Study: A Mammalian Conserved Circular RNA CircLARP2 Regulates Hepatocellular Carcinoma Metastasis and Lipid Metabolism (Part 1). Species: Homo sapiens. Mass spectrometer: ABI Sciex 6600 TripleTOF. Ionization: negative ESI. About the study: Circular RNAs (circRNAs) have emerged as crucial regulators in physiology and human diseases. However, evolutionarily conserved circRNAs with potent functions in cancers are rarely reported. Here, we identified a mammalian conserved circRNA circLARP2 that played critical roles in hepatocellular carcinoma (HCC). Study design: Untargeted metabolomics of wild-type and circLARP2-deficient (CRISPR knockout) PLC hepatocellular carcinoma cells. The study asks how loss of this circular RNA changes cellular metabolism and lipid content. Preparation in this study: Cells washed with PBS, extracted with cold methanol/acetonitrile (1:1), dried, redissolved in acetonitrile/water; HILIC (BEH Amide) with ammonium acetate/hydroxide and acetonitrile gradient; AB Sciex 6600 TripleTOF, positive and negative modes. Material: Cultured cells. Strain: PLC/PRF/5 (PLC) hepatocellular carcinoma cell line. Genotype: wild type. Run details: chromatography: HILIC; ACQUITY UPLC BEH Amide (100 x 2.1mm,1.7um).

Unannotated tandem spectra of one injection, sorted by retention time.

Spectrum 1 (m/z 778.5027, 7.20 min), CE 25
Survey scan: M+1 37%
strong (>30%): 158.9618 171.1027 240.2827 255.2359 301.9043 436.2882 648.1451 778.5101

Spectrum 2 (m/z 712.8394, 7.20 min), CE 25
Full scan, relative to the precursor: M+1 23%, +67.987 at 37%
strong (>30%): 304.9159
medium (5-30%): 174.9548 372.9028

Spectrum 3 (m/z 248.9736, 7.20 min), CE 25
strong (>30%): 112.9849 248.9739
medium (5-30%): 180.9124
weak (<5%): 180.9239 180.9728

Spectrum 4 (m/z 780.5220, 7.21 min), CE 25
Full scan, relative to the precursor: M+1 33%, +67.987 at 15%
strong (>30%): 213.8248 283.2446 304.9156 327.2344 720.5051
medium (5-30%): 112.9843 213.8447 253.2177 301.9052 410.2702 528.6568 597.3498 747.2534

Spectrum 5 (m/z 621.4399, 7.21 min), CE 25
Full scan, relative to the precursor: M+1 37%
strong (>30%): 80.4353 123.6548 276.5049

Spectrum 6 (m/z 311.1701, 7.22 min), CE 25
strong (>30%): 174.9559
medium (5-30%): 146.9606 311.1698
weak (<5%): 148.9566 223.0403 242.9441 267.0312 282.8799

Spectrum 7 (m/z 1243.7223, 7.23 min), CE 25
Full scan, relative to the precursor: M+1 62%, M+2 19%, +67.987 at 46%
strong (>30%): 85.0251 89.0225 113.0235 119.0333 161.0444 227.8554 288.8066 301.9491 1143.4965 1197.6998

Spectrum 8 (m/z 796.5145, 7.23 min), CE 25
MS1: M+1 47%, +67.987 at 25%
strong (>30%): 227.2005 255.2345 301.2170 736.4905
medium (5-30%): 257.2284 304.9152 333.6685 375.9897 506.1347 731.3685

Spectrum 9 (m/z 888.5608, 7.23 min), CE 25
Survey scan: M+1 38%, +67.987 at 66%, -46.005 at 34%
strong (>30%): 112.9849
medium (5-30%): 95.0809 112.9418 281.3035 616.4974 666.9628 684.4389

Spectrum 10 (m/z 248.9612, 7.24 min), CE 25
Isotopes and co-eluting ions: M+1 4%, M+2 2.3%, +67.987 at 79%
strong (>30%): 112.9849
medium (5-30%): 180.9124
weak (<5%): 154.9739 180.9238 180.9725

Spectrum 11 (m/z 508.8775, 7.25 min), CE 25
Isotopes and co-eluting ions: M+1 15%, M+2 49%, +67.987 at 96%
strong (>30%): 174.9559 304.9146
medium (5-30%): 214.4142
weak (<5%): 87.7933 89.5375 124.4249

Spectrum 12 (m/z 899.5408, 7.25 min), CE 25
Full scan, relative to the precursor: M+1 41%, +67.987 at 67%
strong (>30%): 112.9850 171.0066
medium (5-30%): 78.9581 120.1275 132.9767 152.9964 217.9048 253.2169 281.2501 389.2118 419.1342 643.2438 671.4680 831.5019

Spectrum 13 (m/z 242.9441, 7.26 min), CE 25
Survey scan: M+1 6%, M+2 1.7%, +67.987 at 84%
strong (>30%): 174.9558
medium (5-30%): 146.9607
weak (<5%): 148.9560 189.0081

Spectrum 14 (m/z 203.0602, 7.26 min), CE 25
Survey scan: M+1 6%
strong (>30%): 161.0129
medium (5-30%): 114.9382 118.9656 156.9986 203.0603
weak (<5%): 146.9610 156.9545 158.8923 158.9976 160.8920 175.0661 184.9509 188.0122 201.0444

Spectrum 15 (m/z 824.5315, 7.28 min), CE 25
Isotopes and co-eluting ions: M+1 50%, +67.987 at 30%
strong (>30%): 85.9663 125.0967 171.1024 215.2442 255.2345 308.8031 714.2697

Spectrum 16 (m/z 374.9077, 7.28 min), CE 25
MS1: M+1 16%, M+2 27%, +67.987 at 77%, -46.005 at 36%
strong (>30%): 102.9560
medium (5-30%): 112.9850 159.8260 170.9445 238.8759 238.9319 334.8167

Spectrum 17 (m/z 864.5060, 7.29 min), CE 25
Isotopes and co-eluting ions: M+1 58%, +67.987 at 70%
strong (>30%): 112.9849
medium (5-30%): 280.0429 301.9101 419.2889 488.2030 686.3680 747.2051

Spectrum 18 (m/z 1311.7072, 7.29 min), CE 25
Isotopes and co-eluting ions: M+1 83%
strong (>30%): 112.2935 156.7095 217.9203 406.8193 458.6357

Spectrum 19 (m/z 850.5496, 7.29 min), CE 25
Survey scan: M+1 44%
strong (>30%): 171.1028 216.1623 253.2174 281.2498
medium (5-30%): 167.1170 259.7918 700.6106

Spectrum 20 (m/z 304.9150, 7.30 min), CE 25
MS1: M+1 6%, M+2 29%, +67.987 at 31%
strong (>30%): 174.9558
medium (5-30%): 146.9607
weak (<5%): 248.9245 304.9149

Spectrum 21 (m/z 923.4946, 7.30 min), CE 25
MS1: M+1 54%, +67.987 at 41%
strong (>30%): 241.0122 255.2331 855.5098
medium (5-30%): 301.2169 391.2296 454.8362

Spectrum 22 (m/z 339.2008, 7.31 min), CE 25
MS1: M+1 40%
strong (>30%): 339.2004
medium (5-30%): 112.9848 134.9751 156.9987 216.7999

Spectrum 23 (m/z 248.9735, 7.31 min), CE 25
strong (>30%): 112.9849 248.9739
medium (5-30%): 180.9121
weak (<5%): 154.9733 180.9237 180.9731

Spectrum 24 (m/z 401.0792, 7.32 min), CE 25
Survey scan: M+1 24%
strong (>30%): 112.9848 331.1100 357.0919
medium (5-30%): 88.1186 180.9719 261.1417 264.9396 301.8974 313.0995

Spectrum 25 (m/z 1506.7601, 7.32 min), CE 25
strong (>30%): 96.2600 99.9198 290.0880 513.1437 1222.2052

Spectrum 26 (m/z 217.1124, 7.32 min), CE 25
strong (>30%): 175.0651
medium (5-30%): 87.0077 96.9592 120.9538 127.8692 133.0178 146.9602 148.9483 148.9570 154.8983 156.8945 158.9753 159.8595 217.1124

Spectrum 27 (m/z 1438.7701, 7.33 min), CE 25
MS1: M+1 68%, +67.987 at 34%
strong (>30%): 87.0081 290.0894 301.9072 1370.7792
medium (5-30%): 161.0457 285.9641 312.0741

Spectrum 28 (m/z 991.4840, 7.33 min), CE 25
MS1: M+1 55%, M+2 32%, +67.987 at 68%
strong (>30%): 112.9848 241.0122 855.5020
medium (5-30%): 182.9182 205.8642 311.9605 326.7324 359.0382 418.4356 451.1486 671.1586

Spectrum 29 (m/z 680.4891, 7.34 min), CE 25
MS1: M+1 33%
strong (>30%): 227.2017 255.2339 408.8744 620.4729
medium (5-30%): 77.9635 103.8810 189.9227 202.7720 216.0637 293.1033

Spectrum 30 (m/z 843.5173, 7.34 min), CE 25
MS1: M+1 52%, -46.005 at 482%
strong (>30%): 305.2506 327.2343 843.5081
medium (5-30%): 421.0186 423.4084 739.7844 752.2756 756.1674

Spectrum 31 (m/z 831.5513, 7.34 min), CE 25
strong (>30%): 112.9848 152.9960 217.9172 241.0129 253.2180 279.2337
medium (5-30%): 148.8151 203.9757 231.7769 281.2563 293.2492 415.2314 577.2756 586.5479

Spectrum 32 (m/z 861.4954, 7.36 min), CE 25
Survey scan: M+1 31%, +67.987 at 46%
strong (>30%): 214.1890 255.2328 327.2339 793.5020
medium (5-30%): 112.9857 174.9569 664.4042 705.6925

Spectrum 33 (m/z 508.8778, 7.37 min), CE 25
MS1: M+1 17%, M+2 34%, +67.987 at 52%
strong (>30%): 174.9557 304.9151
medium (5-30%): 215.0450
weak (<5%): 82.9741 147.1460 233.0061 299.9515 383.1425 500.1652

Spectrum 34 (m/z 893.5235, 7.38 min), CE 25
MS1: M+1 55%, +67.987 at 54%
strong (>30%): 83.0377 112.9847 241.0137 267.2350 652.5957 893.5150
medium (5-30%): 94.0826

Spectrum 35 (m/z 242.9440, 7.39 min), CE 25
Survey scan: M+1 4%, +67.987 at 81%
strong (>30%): 174.9559
medium (5-30%): 146.9607
weak (<5%): 148.9561

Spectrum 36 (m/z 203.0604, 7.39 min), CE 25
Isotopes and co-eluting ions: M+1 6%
strong (>30%): 161.0129
medium (5-30%): 114.9376 118.9654 156.9988 158.9974 203.0605
weak (<5%): 115.9196 129.0035 156.9532 160.8920 175.0643 184.9506 201.0448

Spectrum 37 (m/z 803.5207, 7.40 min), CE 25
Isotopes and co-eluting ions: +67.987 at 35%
strong (>30%): 112.9851
medium (5-30%): 121.8437 245.0954 661.7017 684.4423

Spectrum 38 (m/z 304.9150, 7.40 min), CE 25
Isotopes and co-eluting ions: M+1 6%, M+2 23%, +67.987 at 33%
strong (>30%): 174.9558
medium (5-30%): 146.9607
weak (<5%): 276.9192 304.9166

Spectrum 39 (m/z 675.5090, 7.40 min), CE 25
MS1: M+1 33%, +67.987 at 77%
strong (>30%): 168.0428 675.5112
medium (5-30%): 78.9581
weak (<5%): 112.9849 154.9084 220.2425 263.8432 283.7155 330.2070 331.9919

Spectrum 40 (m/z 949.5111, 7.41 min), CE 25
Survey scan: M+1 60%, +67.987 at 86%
strong (>30%): 241.0138 881.5175
medium (5-30%): 82.8905 104.9541 112.9851 152.9957 215.8869 281.2503 301.2177 301.9546 303.2350 417.2454 867.3581

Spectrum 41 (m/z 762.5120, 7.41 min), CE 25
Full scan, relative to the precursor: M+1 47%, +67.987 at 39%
strong (>30%): 253.2187 301.2171 343.2327 436.2827 762.5148
medium (5-30%): 121.1016 229.0451 255.2315

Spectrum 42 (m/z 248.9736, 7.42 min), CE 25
strong (>30%): 112.9849 248.9740
medium (5-30%): 180.9124
weak (<5%): 154.9733 180.9240 180.9736

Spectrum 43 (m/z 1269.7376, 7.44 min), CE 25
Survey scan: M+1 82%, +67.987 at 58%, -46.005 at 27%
strong (>30%): 89.0237 96.8864 100.0394 101.0236 112.9851 113.0239 119.0343 161.0452 515.4651 714.0847 1223.7343

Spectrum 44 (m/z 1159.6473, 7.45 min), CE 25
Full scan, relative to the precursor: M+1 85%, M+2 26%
strong (>30%): 1159.6454
medium (5-30%): 80.6835 96.7808 100.8403 159.9514 178.6343 301.9022

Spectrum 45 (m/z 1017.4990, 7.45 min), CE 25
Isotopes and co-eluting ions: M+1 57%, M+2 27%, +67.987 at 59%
strong (>30%): 881.5183
medium (5-30%): 94.9210 118.0182 152.9973 281.2474 301.2188 417.2450 459.6748 585.5240 876.4841

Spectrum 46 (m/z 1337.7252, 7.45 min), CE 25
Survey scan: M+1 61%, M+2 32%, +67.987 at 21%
strong (>30%): 112.9851 133.0622 410.3514 596.8898

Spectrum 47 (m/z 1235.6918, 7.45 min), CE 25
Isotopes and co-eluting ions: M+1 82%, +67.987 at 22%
strong (>30%): 87.0079 290.0892 312.0696 399.1306 595.0444 1167.7168
medium (5-30%): 77.9824 217.8901 217.9149

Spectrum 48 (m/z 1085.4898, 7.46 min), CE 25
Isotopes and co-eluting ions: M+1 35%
strong (>30%): 881.5203
medium (5-30%): 112.9850 149.1717 241.0125 262.9932 281.2490 330.9833 398.9702

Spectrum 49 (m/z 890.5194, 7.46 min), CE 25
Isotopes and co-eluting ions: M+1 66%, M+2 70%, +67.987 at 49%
strong (>30%): 112.9849
medium (5-30%): 134.1076 223.1042 301.9469 422.5124 554.6570 642.6810

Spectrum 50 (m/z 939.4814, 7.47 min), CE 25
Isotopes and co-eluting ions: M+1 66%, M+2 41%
strong (>30%): 301.2169 881.5241
medium (5-30%): 112.9852 133.8375 214.1744 218.9229 243.7961

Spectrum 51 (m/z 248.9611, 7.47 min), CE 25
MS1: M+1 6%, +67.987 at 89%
strong (>30%): 112.9849
medium (5-30%): 180.9124
weak (<5%): 154.9727 180.9240 180.9735

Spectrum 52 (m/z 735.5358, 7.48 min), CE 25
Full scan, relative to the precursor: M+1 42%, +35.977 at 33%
strong (>30%): 168.0420 675.5099
medium (5-30%): 196.1568 215.1066 227.2024 239.2023 253.2185 382.7204 516.8762 530.9884 630.5297

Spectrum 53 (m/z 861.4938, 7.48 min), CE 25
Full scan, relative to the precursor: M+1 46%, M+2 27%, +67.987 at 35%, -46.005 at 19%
strong (>30%): 255.2334 793.5013
medium (5-30%): 301.9523 327.2354

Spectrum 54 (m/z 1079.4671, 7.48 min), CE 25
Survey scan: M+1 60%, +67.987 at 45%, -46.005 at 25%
strong (>30%): 301.9485 324.9651 331.1754 392.9497 398.3488 417.0143

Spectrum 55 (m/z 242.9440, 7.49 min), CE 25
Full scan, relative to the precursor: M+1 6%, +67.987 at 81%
strong (>30%): 174.9559
medium (5-30%): 146.9607
weak (<5%): 148.9564 189.0083

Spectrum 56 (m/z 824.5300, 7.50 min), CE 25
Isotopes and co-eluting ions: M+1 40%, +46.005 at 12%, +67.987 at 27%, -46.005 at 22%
strong (>30%): 125.0966 171.1024 201.1134 255.2340 301.2197
medium (5-30%): 227.2025 253.2177 254.2219 302.2227 303.2274 365.9223 634.4185 764.5229 813.3206

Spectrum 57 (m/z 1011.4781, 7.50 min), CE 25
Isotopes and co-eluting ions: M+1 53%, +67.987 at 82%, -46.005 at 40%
strong (>30%): 164.9279 399.0007 417.0143 650.8551 673.4984 701.2302
medium (5-30%): 254.9567

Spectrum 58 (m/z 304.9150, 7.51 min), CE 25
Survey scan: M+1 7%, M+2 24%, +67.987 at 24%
strong (>30%): 174.9559
medium (5-30%): 146.9607
weak (<5%): 248.9249 276.9193 304.9160

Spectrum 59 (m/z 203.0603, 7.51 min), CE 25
strong (>30%): 161.0128
medium (5-30%): 114.9377 118.9656 156.9986 158.9972 203.0604
weak (<5%): 115.9202 160.8921 175.0648 184.8769 201.0445

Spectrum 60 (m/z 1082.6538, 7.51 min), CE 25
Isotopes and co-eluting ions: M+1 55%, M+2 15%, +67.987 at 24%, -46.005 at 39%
strong (>30%): 101.0241 161.0450 179.0554 1036.6492
medium (5-30%): 89.0229 112.9847 143.0341 173.1868 183.9505 407.3326 556.2994

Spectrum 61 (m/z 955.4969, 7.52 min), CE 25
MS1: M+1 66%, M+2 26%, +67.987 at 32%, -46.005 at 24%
strong (>30%): 281.2495 327.2348 819.5197
medium (5-30%): 77.0360 152.9962 260.7538 283.2454 382.2881 538.4472

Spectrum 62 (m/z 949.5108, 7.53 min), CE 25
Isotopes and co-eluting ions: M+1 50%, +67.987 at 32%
strong (>30%): 881.5220
medium (5-30%): 152.9956 241.0124 279.2342 281.2497 301.2185 303.2346 328.9968 415.2263 417.2440 579.2984
weak (<5%): 78.9581 271.0532 297.0401

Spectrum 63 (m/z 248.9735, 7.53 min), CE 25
strong (>30%): 112.9849 248.9739
medium (5-30%): 180.9124
weak (<5%): 154.9734 180.9238 180.9733

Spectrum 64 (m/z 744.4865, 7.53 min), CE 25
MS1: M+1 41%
strong (>30%): 255.2331 281.2498 301.9044 480.3118
medium (5-30%): 95.0832 116.8496 138.0534 251.2025 252.2061 253.2185 254.2210 282.2521

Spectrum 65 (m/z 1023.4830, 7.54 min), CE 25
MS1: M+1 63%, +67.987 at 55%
strong (>30%): 281.2501 327.2342 819.5145
medium (5-30%): 82.0077 283.2432 700.2294

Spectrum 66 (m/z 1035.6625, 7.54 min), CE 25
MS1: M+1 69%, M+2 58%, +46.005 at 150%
strong (>30%): 89.0235 101.0235 112.9852 113.0243 119.0345 832.5745 1035.6616
medium (5-30%): 100.0393 161.0459 172.9513 178.0112 290.7942 292.7083 996.7181

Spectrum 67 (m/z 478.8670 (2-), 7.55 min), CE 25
strong (>30%): 274.9046 301.9491
medium (5-30%): 103.3921 127.8517 133.8054 362.5252 405.2645 405.3366 788.4554 813.1684

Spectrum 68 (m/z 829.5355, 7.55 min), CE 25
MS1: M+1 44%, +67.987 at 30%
strong (>30%): 112.9848
medium (5-30%): 83.9149 286.3324 701.5226

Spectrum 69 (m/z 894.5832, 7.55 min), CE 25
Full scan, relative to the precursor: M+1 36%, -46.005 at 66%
strong (>30%): 89.0236 112.9851 115.1430 125.8592 179.0559 301.9503 690.1823 848.5864

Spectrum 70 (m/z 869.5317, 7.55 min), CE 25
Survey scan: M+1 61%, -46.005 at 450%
strong (>30%): 151.1177 269.0663 331.2671 355.9362 869.5222

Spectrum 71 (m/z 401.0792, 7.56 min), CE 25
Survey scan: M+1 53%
strong (>30%): 112.9848 313.1003 331.1108 357.0901
medium (5-30%): 194.0677 215.0222 239.7487

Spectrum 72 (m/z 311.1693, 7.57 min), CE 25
strong (>30%): 174.9558
medium (5-30%): 146.9606 311.1696
weak (<5%): 148.9564 223.0407 241.0513 242.9441 267.0295 282.8790

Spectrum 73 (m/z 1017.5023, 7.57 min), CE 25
strong (>30%): 214.2416 236.9487 881.5196
medium (5-30%): 177.1738 241.0131 281.2493 304.9361 310.9942 328.9968 422.6903 575.2277 917.3790

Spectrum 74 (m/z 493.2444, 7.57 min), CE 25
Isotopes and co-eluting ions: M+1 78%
strong (>30%): 174.9554 176.8619 286.1731 288.9362 301.9454 447.2366 465.2484

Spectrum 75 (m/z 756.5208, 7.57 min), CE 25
strong (>30%): 303.2331 696.5052
medium (5-30%): 233.0003 279.2355 281.2471 410.2708 415.2259 419.2163 546.3433

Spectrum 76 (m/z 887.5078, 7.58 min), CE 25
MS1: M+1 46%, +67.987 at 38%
strong (>30%): 281.2495 327.2345 819.5179
medium (5-30%): 152.9955 283.2443
weak (<5%): 102.9560 232.9821 301.8968 436.2761 463.2300 509.2895 534.9247

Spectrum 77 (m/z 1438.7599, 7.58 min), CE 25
strong (>30%): 87.0084 210.9939 253.7772 290.0905 301.9491 473.1659 531.9573 789.3030

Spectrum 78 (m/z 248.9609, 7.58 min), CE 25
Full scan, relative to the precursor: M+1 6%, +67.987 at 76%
strong (>30%): 112.9849
medium (5-30%): 180.9095
weak (<5%): 154.9730 180.9725

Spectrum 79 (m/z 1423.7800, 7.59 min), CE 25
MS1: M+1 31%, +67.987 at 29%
strong (>30%): 87.0079 290.0887 312.0714 1355.7925
medium (5-30%): 89.0235 100.0394 101.0234 113.0236 119.0347 126.0552 142.0506 291.0912 1064.7006 1377.7654

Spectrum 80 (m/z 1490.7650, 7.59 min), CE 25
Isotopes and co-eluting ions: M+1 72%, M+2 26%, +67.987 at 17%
strong (>30%): 87.0079 290.0891 312.0706 1354.7759
medium (5-30%): 89.0237 101.0238 113.0239 181.8273 301.9525 450.3318 464.4967 684.2406 698.5622 1122.3022

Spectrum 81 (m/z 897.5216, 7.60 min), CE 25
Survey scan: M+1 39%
strong (>30%): 112.9848
medium (5-30%): 75.0108 109.8784 180.9731 342.2490 405.9154 495.5659 701.5266

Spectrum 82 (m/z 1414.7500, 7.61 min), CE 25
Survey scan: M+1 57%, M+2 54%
strong (>30%): 87.0080 290.0906 301.8976 605.1861 886.9005 1354.7987

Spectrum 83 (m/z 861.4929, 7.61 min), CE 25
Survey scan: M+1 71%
strong (>30%): 255.2350 327.2347 793.5068
medium (5-30%): 183.9130 283.2441 751.9177

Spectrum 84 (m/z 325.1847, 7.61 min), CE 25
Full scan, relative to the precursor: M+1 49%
strong (>30%): 325.1843
medium (5-30%): 146.9603 189.0087
weak (<5%): 140.9889 184.1774

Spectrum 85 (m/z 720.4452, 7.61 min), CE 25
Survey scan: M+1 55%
strong (>30%): 112.9845 227.2031 228.2054 253.2186 255.2346 256.2368 281.2483 282.2545 660.5277
medium (5-30%): 168.0436 171.1027 254.2221 272.7480 419.3362

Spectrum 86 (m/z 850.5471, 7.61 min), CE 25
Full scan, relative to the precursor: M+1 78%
strong (>30%): 125.0969 171.1019 196.1830 253.2188 281.2502 301.9435 378.6578 790.5334

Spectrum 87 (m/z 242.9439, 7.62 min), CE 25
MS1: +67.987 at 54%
strong (>30%): 174.9558
medium (5-30%): 146.9607
weak (<5%): 148.9564

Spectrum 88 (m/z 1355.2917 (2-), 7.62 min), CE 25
strong (>30%): 87.0079 290.0891
medium (5-30%): 89.0236 100.0396 101.0236 113.0237 126.0552 142.0504 143.0345 291.0924 860.6149 1063.6949 1064.6951
weak (<5%): 119.0342

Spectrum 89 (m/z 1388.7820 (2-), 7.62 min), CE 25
strong (>30%): 87.0080 290.0876 1354.7778 1355.7935
medium (5-30%): 80.8314 81.4936 112.2853 286.6440 295.3507 346.3731 2307.8533

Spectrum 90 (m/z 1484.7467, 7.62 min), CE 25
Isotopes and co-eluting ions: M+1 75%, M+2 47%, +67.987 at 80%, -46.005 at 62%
strong (>30%): 290.0875 301.9504 345.3031
medium (5-30%): 94.9831 110.0270

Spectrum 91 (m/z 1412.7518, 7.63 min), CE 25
strong (>30%): 290.0905 301.8990
medium (5-30%): 87.0078 99.9706 108.1378 196.8373 336.7892 405.1498 431.8398 453.7221 1354.8020
